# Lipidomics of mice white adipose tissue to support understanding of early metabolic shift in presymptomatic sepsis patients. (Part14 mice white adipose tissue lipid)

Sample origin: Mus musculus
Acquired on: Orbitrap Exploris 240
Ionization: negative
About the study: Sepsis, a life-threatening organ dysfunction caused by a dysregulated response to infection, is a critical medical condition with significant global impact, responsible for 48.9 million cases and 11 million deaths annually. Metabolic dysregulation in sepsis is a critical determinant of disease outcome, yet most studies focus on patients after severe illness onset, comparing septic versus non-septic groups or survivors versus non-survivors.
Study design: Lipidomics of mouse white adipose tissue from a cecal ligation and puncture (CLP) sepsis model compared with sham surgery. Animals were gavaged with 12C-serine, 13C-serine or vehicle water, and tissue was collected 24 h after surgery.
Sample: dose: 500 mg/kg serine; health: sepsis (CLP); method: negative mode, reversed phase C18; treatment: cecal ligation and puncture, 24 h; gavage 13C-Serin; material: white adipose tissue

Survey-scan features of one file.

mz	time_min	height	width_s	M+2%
570.152	3.98	1.4e5	3	99
808.513	3.99	2.0e5	5	19
671.099	4.01	3.8e5	3	54
383.189	4.03	7.4e5	4	8
448.099	4.03	7.0e5	5	10
421.226	4.03	4.8e5	5	-
412.192	4.03	4.5e5	7	-
468.186	4.03	4.4e5	4	68
803.104	4.03	4.3e5	5	73
402.163	4.03	4.2e5	4	39
464.163	4.03	3.9e5	4	28
219.892	4.03	3.4e5	7	-
221.889	4.03	3.2e5	7	-
650.458	4.03	3.0e5	3	-
474.192	4.03	3.0e5	4	-
608.270	4.03	2.9e5	4	67
445.238	4.03	2.6e5	5	-
283.264	4.03	2.6e5	5	-
692.400	4.03	2.5e5	4	64
519.103	4.03	2.1e5	5	-
666.453	4.03	1.9e5	3	-
712.458	4.03	1.8e5	3	21
495.221	4.03	1.8e5	7	-
491.359	4.03	1.6e5	5	-
684.460	4.03	1.5e5	5	-
478.215	4.03	1.5e5	4	32
702.429	4.03	1.5e5	4	49
731.065	4.04	3.7e5	4	58
505.051	4.04	3.2e5	5	32
504.116	4.04	3.2e5	6	80
297.153	4.04	2.5e5	5	-
667.141	4.04	2.2e5	5	37
618.298	4.04	1.6e5	3	-
442.110	4.04	1.6e5	5	-
652.259	4.04	1.4e5	3	-
641.107	4.05	3.6e5	5	46
685.150	4.05	1.9e5	6	58
721.126	4.06	2.4e5	5	84
748.146	4.06	1.7e5	5	56
784.068	4.07	1.7e5	4	44
731.155	4.08	1.5e5	3	56
655.159	4.09	5.6e5	7	39
510.197	4.10	8.2e5	4	63
546.174	4.10	7.2e5	4	91
604.461	4.10	5.1e5	5	9
550.168	4.10	2.1e5	4	-
520.225	4.10	1.7e5	4	27
470.121	4.10	1.6e5	4	-
223.028	4.11	7.9e5	5	-
818.065	4.11	5.0e5	5	76
799.142	4.11	4.3e5	7	52
297.047	4.11	4.1e5	5	-
828.094	4.11	3.8e5	5	53
431.032	4.11	2.7e5	4	28
810.034	4.11	2.1e5	5	46
808.035	4.11	1.9e5	5	-
472.118	4.11	1.7e5	4	33
521.082	4.11	1.7e5	4	26
798.551	4.11	1.4e5	5	-
425.306	4.12	2.9e5	4	-
677.434	4.12	1.6e5	5	-
817.502	4.14	5.4e5	5	14
257.819	4.14	2.0e5	39	-
540.427	4.14	1.6e5	4	-
662.476	4.15	4.3e5	5	16
745.117	4.15	2.7e5	4	56
758.080	4.16	8.4e5	4	72
739.156	4.16	7.4e5	5	40
748.052	4.16	5.0e5	5	100
768.109	4.16	3.2e5	4	35
558.173	4.22	2.9e5	5	92
568.202	4.23	1.4e5	4	66
528.427	4.23	1.4e5	5	-
818.065	4.26	3.7e5	4	85
799.140	4.26	3.5e5	4	45
810.034	4.26	2.3e5	5	47
828.094	4.26	2.0e5	5	55
808.037	4.26	1.9e5	5	-
297.047	4.26	1.7e5	7	-
664.434	4.27	4.7e5	5	11
341.049	4.27	1.8e5	14	-
793.502	4.28	4.3e5	5	17
255.822	4.28	1.9e5	42	-
819.517	4.31	7.3e5	5	16
688.491	4.31	6.5e5	5	9
475.266	4.31	6.4e5	5	-
655.067	4.31	1.5e5	4	-
484.162	4.32	5.6e5	5	53
686.476	4.32	4.2e5	5	-
474.133	4.32	3.9e5	5	91
626.419	4.32	1.7e5	5	-
802.502	4.32	1.7e5	6	-
657.158	4.32	1.6e5	6	-
494.191	4.32	1.6e5	5	40
483.166	4.32	1.4e5	5	-
572.171	4.33	2.0e5	3	-
717.103	4.33	1.9e5	5	56
430.126	4.33	1.7e5	5	92
570.173	4.33	1.7e5	5	-
474.270	4.33	1.5e5	5	-
574.451	4.34	4.1e5	5	-
690.230	4.34	4.0e5	4	95
700.260	4.34	2.3e5	5	91
215.868	4.36	6.9e5	22	-
225.897	4.36	5.2e5	7	-
239.949	4.36	5.0e5	10	-
217.866	4.36	4.8e5	24	-
229.920	4.36	3.8e5	38	-
789.144	4.36	3.1e5	7	52
231.917	4.36	2.7e5	39	-
934.065	4.36	2.6e5	6	56
928.033	4.36	1.8e5	7	-
227.894	4.36	1.5e5	9	-
241.946	4.36	1.4e5	11	-
352.853	4.36	1.4e5	4	-
461.116	4.37	1.4e5	6	-
568.202	4.38	1.1e6	5	63
562.168	4.38	5.9e5	5	10
559.307	4.38	3.2e5	5	-
612.209	4.38	2.5e5	5	57
487.344	4.39	8.9e5	5	-
924.037	4.39	5.0e5	7	87
803.105	4.39	4.8e5	6	60
774.528	4.39	4.3e5	6	-
602.181	4.39	2.8e5	5	89
486.348	4.39	2.0e5	5	-
603.314	4.39	1.8e5	4	-
555.332	4.39	1.8e5	4	-
905.113	4.40	4.3e5	7	66
938.091	4.40	1.7e5	7	64
916.007	4.41	4.4e5	6	51
778.502	4.41	3.9e5	7	16
769.502	4.41	2.7e5	5	-
824.566	4.41	1.7e5	9	-
860.066	4.42	6.7e5	6	65
797.126	4.42	4.3e5	8	-
914.009	4.42	3.9e5	7	-
831.113	4.42	3.6e5	6	61
818.066	4.42	2.4e5	7	-
820.064	4.42	2.3e5	7	-
824.146	4.42	2.2e5	4	67
819.067	4.42	2.2e5	5	-
828.095	4.42	1.7e5	9	55
855.503	4.42	1.7e5	7	-
875.142	4.43	5.8e5	6	58
850.037	4.43	4.6e5	7	95
724.513	4.43	1.5e5	7	-
788.075	4.44	6.8e5	5	76
778.011	4.44	6.3e5	5	-
753.964	4.44	3.5e5	5	-
798.098	4.44	3.4e5	3	-
203.087	4.44	2.6e5	10	-
815.972	4.44	2.3e5	5	46
639.127	4.44	2.2e5	5	47
593.122	4.44	2.0e5	5	43
795.518	4.44	1.9e5	5	25
772.025	4.44	1.8e5	5	-
773.027	4.44	1.6e5	3	-
769.148	4.44	1.4e5	4	52
727.101	4.45	6.4e5	5	50
755.961	4.45	4.8e5	4	53
824.003	4.45	3.9e5	5	78
780.047	4.45	2.2e5	4	-
736.492	4.45	2.1e5	5	-
714.054	4.45	2.1e5	5	54
813.975	4.45	1.9e5	5	-
761.996	4.45	1.9e5	4	-
704.025	4.45	1.8e5	4	91
750.528	4.45	1.7e5	5	-
800.099	4.45	1.4e5	3	-
695.130	4.46	2.2e5	5	36
588.403	4.46	1.7e5	5	-
660.461	4.47	3.1e5	5	-
701.551	4.47	1.9e5	4	-
618.477	4.49	3.3e5	5	-
574.451	4.49	2.0e5	5	-
826.415	4.49	1.7e5	5	78
618.254	4.50	1.9e5	4	66
608.226	4.50	1.5e5	5	103
346.177	4.51	3.3e5	4	-
656.284	4.51	3.1e5	4	87
666.312	4.51	2.2e5	5	72
297.047	4.51	1.5e5	6	-
560.190	4.52	2.5e5	5	-
766.502	4.52	1.7e5	7	-
562.186	4.53	4.4e5	5	47
526.207	4.54	1.8e5	5	52
696.241	4.55	4.7e5	5	15
693.379	4.55	4.3e5	5	8
953.122	4.55	1.9e5	6	87
712.304	4.55	1.8e5	4	38
715.253	4.55	1.4e5	5	63
519.103	4.56	3.5e5	9	-
229.874	4.56	2.8e5	40	-
789.144	4.56	2.4e5	4	55
520.104	4.56	1.9e5	7	-
219.845	4.57	9.1e5	39	-
221.842	4.57	6.1e5	39	-
662.476	4.57	5.4e5	5	11
661.439	4.57	3.9e5	5	10
